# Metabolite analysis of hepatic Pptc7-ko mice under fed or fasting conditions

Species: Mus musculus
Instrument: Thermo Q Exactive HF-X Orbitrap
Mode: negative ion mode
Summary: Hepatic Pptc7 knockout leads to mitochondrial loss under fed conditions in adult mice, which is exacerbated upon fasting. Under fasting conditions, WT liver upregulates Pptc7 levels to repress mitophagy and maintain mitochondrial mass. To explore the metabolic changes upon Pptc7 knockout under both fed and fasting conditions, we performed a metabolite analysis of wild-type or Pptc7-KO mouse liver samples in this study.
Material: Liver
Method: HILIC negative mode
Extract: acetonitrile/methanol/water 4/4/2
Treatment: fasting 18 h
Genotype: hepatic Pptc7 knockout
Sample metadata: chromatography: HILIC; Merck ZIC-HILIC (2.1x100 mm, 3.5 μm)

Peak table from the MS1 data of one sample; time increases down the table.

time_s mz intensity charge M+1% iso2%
666 272.077 7.9e5 - - -
666 197.986 7.2e5 - - -
666 129.055 6.2e5 - - -
666 198.017 6.2e5 - - -
667 506.079 1.4e6 - - -
667 332.171 1.1e6 - - -
667 96.008 1.1e6 - - -
667 189.076 9.5e5 - - -
667 155.045 8.8e5 - - -
667 425.568 6.7e5 - - -
667 111.019 6.5e5 - - -
667 274.104 6.1e5 - - -
667 203.067 4.1e6 1 7 -
667 88.987 2.7e6 - - -
667 185.056 1.6e6 - - -
667 613.103 1.2e6 - - -
668 113.936 1.5e6 - - -
668 257.043 8.6e5 - - -
668 76.969 8.0e5 - - -
668 420.996 4.4e6 - - -
668 345.010 4.0e6 - - -
668 500.931 3.7e6 1 25 -
668 280.023 2.0e6 - - -
668 669.046 1.9e6 - - -
668 322.652 1.4e6 - - -
668 211.001 1.4e6 - - -
668 405.031 1.4e6 - - -
668 436.973 1.4e6 - - -
668 748.988 1.2e6 - - -
668 427.001 1.2e6 - - -
668 670.091 1.1e6 - - -
668 275.023 9.2e5 - - -
668 243.027 9.1e5 - - -
668 582.957 8.7e5 - - -
668 349.025 8.2e5 - - -
668 432.513 8.1e5 - - -
668 457.050 7.9e5 - - -
668 557.080 7.6e5 - - -
668 323.411 6.9e5 - - -
669 588.075 5.7e6 1 21 -
669 556.960 3.0e6 1 26 15
669 574.971 2.6e6 1 27 -
669 504.980 2.1e6 1 21 -
669 422.529 1.4e6 - - -
669 652.948 1.2e6 1 29 -
669 323.400 1.1e6 - - -
669 274.093 9.3e5 - - -
669 538.950 7.3e5 - - -
670 435.021 4.7e6 1 15 -
670 336.898 3.7e6 - - -
670 208.934 2.7e6 - - -
670 554.954 2.1e6 - - -
670 210.931 9.4e5 - - -
670 285.028 8.7e5 - - -
670 171.040 7.4e5 - - -
670 117.928 7.0e5 - - -
670 338.895 6.3e5 - - -
670 326.906 5.3e6 1 16 11
670 344.917 4.9e6 1 14 13
670 284.950 4.1e6 - - -
670 267.939 3.9e6 1 20 -
670 269.033 3.1e6 - - -
670 268.936 3.1e6 - - -
670 295.033 2.8e6 - - -
670 370.868 2.7e6 1 23 -
670 248.929 1.4e6 - - -
670 440.905 1.3e6 - - -
670 262.057 1.2e6 - - -
670 422.894 8.1e5 - - -
670 370.913 7.9e5 - - -
670 235.991 6.5e5 - - -
671 288.888 5.9e6 1 18 -
671 222.977 4.4e6 - - -
671 264.934 2.5e6 - - -
671 156.935 2.0e6 - - -
671 170.951 1.7e6 - - -
671 420.888 1.6e6 - - -
671 196.894 1.4e6 - - -
671 360.922 9.6e5 - - -
671 279.566 8.9e5 - - -
671 366.865 8.7e5 - - -
671 211.910 8.6e5 - - -
671 292.936 6.6e5 - - -
671 492.066 2.8e6 - - -
671 386.983 2.1e6 2 43 -
671 252.914 2.0e6 - - -
671 313.060 1.9e6 - - -
671 140.960 1.9e6 - - -
671 188.056 1.5e6 - - -
671 131.045 1.3e6 - - -
671 343.910 1.2e6 - - -
671 335.902 1.2e6 - - -
671 373.010 9.7e5 - - -
671 99.008 9.6e5 - - -
671 296.044 8.9e5 - - -
671 622.991 8.7e5 - - -
671 283.944 8.1e5 - - -
671 260.077 7.8e5 - - -
671 300.955 6.7e5 - - -
672 300.502 3.1e6 2 30 -
672 152.001 1.8e6 - - -
672 638.993 1.0e6 - - -
672 499.060 8.2e5 - - -
672 359.989 8.0e5 - - -
672 598.001 6.6e5 - - -
672 541.094 6.6e5 2 44 -
672 307.988 6.5e5 - - -
672 340.996 2.0e6 - - -
672 200.993 1.7e6 - - -
672 85.028 1.3e6 - - -
672 254.991 1.3e6 - - -
672 379.985 1.2e6 - - -
672 734.982 1.1e6 1 38 -
672 327.998 1.1e6 - - -
672 309.988 8.1e5 - - -
673 290.088 5.0e6 1 13 -
673 581.977 3.5e6 1 20 -
673 166.017 3.2e6 - - -
673 276.978 1.9e6 - - -
673 448.004 5.4e6 1 12 -
673 246.062 3.7e6 1 11 -
673 337.055 3.2e6 - - -
673 485.988 2.6e6 1 18 -
673 199.001 1.7e6 - - -
673 210.991 1.3e6 - - -
673 228.051 1.1e6 - - -
673 308.081 1.0e6 - - -
673 740.132 9.2e5 - - -
673 353.039 8.7e5 - - -
673 312.856 8.5e5 - - -
673 467.977 8.2e5 - - -
673 302.994 8.0e5 - - -
673 290.994 6.9e5 - - -
673 425.453 6.7e5 - - -
673 309.856 6.4e5 - - -
673 463.978 6.4e5 - - -
674 195.050 6.1e6 - - -
674 165.040 2.8e6 - - -
674 209.030 2.2e6 - - -
674 235.046 1.2e6 - - -
674 187.108 1.1e6 - - -
674 135.970 8.4e5 - - -
674 213.017 8.4e5 - - -
674 158.938 8.3e5 - - -
674 415.032 6.8e5 - - -
674 314.965 6.1e5 - - -
674 135.029 2.4e6 - - -
674 412.502 1.1e6 - - -
674 342.966 1.0e6 - - -
674 264.055 7.8e5 - - -
674 232.046 7.8e5 - - -
674 587.127 7.4e5 - - -
674 137.986 7.1e5 - - -
675 96.968 3.4e6 - - -
675 407.006 3.0e6 - - -
675 652.046 2.7e6 1 19 -
675 364.508 2.0e6 - - -
675 502.994 1.9e6 - - -
675 355.503 1.8e6 - - -
675 336.510 1.2e6 - - -
675 495.042 1.1e6 - - -
675 369.021 9.4e5 - - -
675 442.485 8.7e5 - - -
675 446.965 8.5e5 - - -
675 171.153 7.8e5 - - -
675 403.497 7.6e5 - - -
676 344.971 5.0e6 1 13 7
676 523.168 4.5e6 1 26 -
676 146.081 4.3e6 - - -
676 422.949 4.1e6 - - -
676 326.021 2.9e6 2 26 -
676 519.053 2.5e6 - - -
676 271.931 1.7e6 1 20 -
676 386.928 1.5e6 - - -
676 305.028 1.2e6 - - -
676 260.088 1.0e6 - - -
676 236.023 1.0e6 - - -
676 363.033 8.0e5 - - -
676 555.009 7.2e5 - - -
676 241.002 5.3e6 - - -
676 253.009 3.4e6 - - -
676 290.940 1.8e6 - - -
676 462.953 1.8e6 - - -
676 332.111 1.8e6 - - -
676 420.997 1.6e6 - - -
676 261.001 1.5e6 - - -
676 274.980 1.4e6 - - -
676 268.974 1.3e6 - - -
676 308.950 1.0e6 - - -
676 408.921 8.7e5 - - -
677 96.969 4.9e6 - - -
677 250.988 3.7e6 - - -
677 480.964 2.0e6 - - -
677 365.001 1.5e6 - - -
677 540.931 9.2e5 - - -
677 522.920 8.1e5 - - -
677 250.973 8.1e5 - - -
677 341.004 8.0e5 - - -
677 504.909 7.8e5 - - -
677 538.980 7.6e5 - - -
677 168.990 3.9e6 - - -
677 152.995 2.4e6 - - -
677 213.961 2.4e6 - - -
677 334.947 1.8e6 - - -
677 400.971 7.0e5 - - -
677 352.957 6.6e5 - - -
677 472.062 6.1e5 - - -
678 404.938 3.6e6 - - -
678 246.968 2.7e6 - - -
678 610.113 1.0e6 1 35 -
678 430.934 9.0e5 - - -
678 452.090 7.8e5 2 30 -
678 423.949 7.0e5 - - -
678 102.055 4.2e6 - - -
678 410.527 3.7e6 2 35 -
678 378.026 3.0e6 1 14 -
678 401.521 2.9e6 2 32 -
678 87.008 1.9e6 - - -
678 449.515 1.5e6 2 40 -
678 174.946 1.5e6 - - -
678 401.025 1.3e6 - - -
678 766.066 1.3e6 1 28 -
678 421.517 1.1e6 - - -
678 410.008 8.4e5 - - -
678 479.499 7.9e5 2 56 -
678 301.052 6.9e5 - - -
678 460.992 6.6e5 - - -
678 482.916 6.6e5 - - -
679 744.084 5.1e6 1 23 6
679 124.006 3.6e6 - - -
679 382.529 2.7e6 2 31 -
679 386.062 2.1e6 - - -
679 488.504 1.9e6 2 36 -
679 458.521 1.8e6 2 42 -
679 440.510 8.3e5 - - -
679 272.089 8.1e5 - - -
679 456.004 7.9e5 - - -
679 469.511 7.4e5 - - -
680 406.002 4.0e6 - - -
680 273.038 3.9e6 1 7 -
680 272.883 3.8e6 - - -
680 336.898 3.8e6 - - -
680 211.001 3.7e6 - - -
680 694.221 2.2e6 1 35 -
680 111.008 1.9e6 - - -
680 464.098 1.9e6 - - -
680 288.978 1.7e6 - - -
680 561.097 1.6e6 1 18 -
680 480.972 1.6e6 - - -
680 351.015 1.6e6 - - -
680 444.068 1.4e6 - - -
680 346.607 1.3e6 - - -
680 91.029 1.3e6 - - -
680 395.999 1.2e6 - - -
680 130.956 1.1e6 - - -
680 213.844 1.0e6 - - -
680 324.945 1.0e6 - - -
680 328.937 8.8e5 - - -
680 154.876 8.6e5 - - -
680 273.883 8.0e5 - - -
680 132.914 7.7e5 - - -
680 117.928 6.9e5 - - -
680 138.979 6.2e5 - - -
680 501.131 6.2e6 1 20 -
680 402.995 5.6e6 - - -
680 388.014 5.1e6 1 14 7
680 140.011 1.9e6 - - -
680 462.944 1.1e6 - - -
680 480.954 8.9e5 - - -
680 214.249 7.5e5 - - -
680 217.083 7.2e5 - - -
681 465.991 5.2e6 1 17 10
681 296.051 1.5e6 - - -
681 543.968 1.4e6 1 27 16
681 429.104 8.6e5 - - -
681 626.052 6.2e5 - - -
682 209.934 1.1e6 - - -
682 414.875 6.5e5 - - -
683 313.044 5.4e6 1 9 -
683 210.931 4.1e6 - - -
683 304.061 2.6e6 1 11 -
683 114.935 1.1e6 - - -
683 391.021 7.8e5 - - -
683 326.074 1.5e6 2 28 -
683 653.155 1.1e6 1 23 -
683 95.979 8.7e5 - - -
684 79.956 1.9e6 - - -
684 237.950 1.5e6 - - -
685 136.990 1.7e6 - - -
685 154.876 1.4e6 - - -
685 662.157 1.3e6 1 29 9
685 338.066 1.0e6 - - -
685 330.575 1.0e6 2 41 -
685 172.810 9.3e5 - - -
685 155.124 8.1e5 - - -
685 395.088 6.7e5 - - -
685 140.908 6.4e5 - - -
685 350.860 6.2e5 - - -
686 505.988 4.2e6 1 12 3
686 236.953 2.1e6 - - -
686 123.901 8.4e5 - - -
686 143.034 7.9e5 - - -
686 426.162 7.7e5 - - -
686 111.946 7.0e5 - - -
686 242.046 6.8e5 - - -
686 462.110 6.5e5 - - -
686 288.145 6.0e6 1 12 -
686 145.050 5.8e6 1 6 -
686 252.491 8.9e5 - - -
686 101.060 8.6e5 - - -
687 201.025 1.9e6 - - -
687 91.029 1.3e6 - - -
688 103.039 1.6e6 - - -
689 156.998 4.3e6 - - -
689 315.927 2.1e6 - - -
689 247.057 1.7e6 1 12 -
689 527.969 1.3e6 - - -
689 295.920 9.9e5 - - -
689 76.969 9.4e5 - - -
689 156.943 9.3e5 - - -
689 243.027 6.1e5 - - -
689 391.908 6.0e6 - - -
689 174.954 5.6e6 - - -
689 314.930 3.2e6 - - -
689 259.022 3.1e6 1 6 -
689 294.888 2.0e6 - - -
689 467.035 1.9e6 1 13 -
689 288.909 1.7e6 - - -
689 233.978 1.3e6 - - -
689 550.769 1.1e6 - - -
689 373.897 8.0e5 - - -
689 490.801 7.1e5 1 35 -
690 286.912 4.0e6 - - -
690 430.835 3.9e6 1 30 23
690 311.901 3.4e6 - - -
690 293.891 3.2e6 - - -
690 312.898 2.3e6 - - -
690 508.812 2.1e6 1 44 32
690 412.824 1.7e6 1 28 21
690 396.865 1.1e6 1 30 -
690 474.842 1.0e6 - - -
690 364.889 8.8e5 - - -
690 448.846 8.6e5 1 31 31
690 393.904 8.1e5 - - -
690 469.885 1.5e6 1 30 20
690 155.946 1.3e6 1 15 -
690 252.987 1.2e6 - - -
690 263.476 1.1e6 - - -
690 325.601 1.1e6 2 27 -
690 234.975 9.8e5 - - -
690 293.945 9.2e5 - - -
690 291.474 7.4e5 - - -
690 287.911 6.9e5 - - -
691 136.990 1.8e6 - - -
691 392.907 1.3e6 - - -
691 254.961 1.2e6 - - -
691 140.985 8.6e5 - - -
691 76.969 8.3e5 - - -
691 234.928 7.2e5 - - -
691 74.024 2.7e6 - - -
691 157.005 1.6e6 - - -
691 352.857 1.0e6 1 29 -
691 307.114 9.2e5 - - -
693 261.073 3.0e6 - - -
693 275.088 1.7e6 - - -
693 274.880 8.3e5 - - -
693 400.021 5.7e6 1 13 -
693 88.987 5.1e6 - - -
693 518.005 5.1e6 1 19 -
693 290.099 4.6e6 1 12 -
693 367.010 4.2e6 - - -
693 195.905 4.1e6 - - -
693 115.003 3.5e6 - - -
693 248.983 2.9e6 - - -
693 318.511 1.9e6 - - -
693 205.035 1.8e6 - - -
693 652.211 1.7e6 - - -
693 288.006 1.7e6 - - -
693 378.026 1.6e6 - - -
693 845.308 1.5e6 - - -
693 585.065 1.5e6 - - -
693 326.961 1.3e6 - - -
693 461.976 1.3e6 - - -
693 477.999 1.3e6 - - -
693 700.233 1.3e6 - - -
693 557.065 1.3e6 - - -
693 192.911 1.3e6 - - -
693 196.902 1.2e6 - - -
693 556.062 1.2e6 2 41 -
693 442.059 1.1e6 - - -
693 422.150 1.1e6 2 44 -
693 444.987 1.1e6 - - -
693 595.983 9.8e5 - - -
693 290.967 9.0e5 - - -
693 212.962 8.3e5 - - -
693 401.006 7.0e5 - - -
693 319.043 6.4e5 - - -
693 382.379 6.2e5 - - -
694 298.033 4.9e6 - - -
694 154.974 4.7e6 - - -
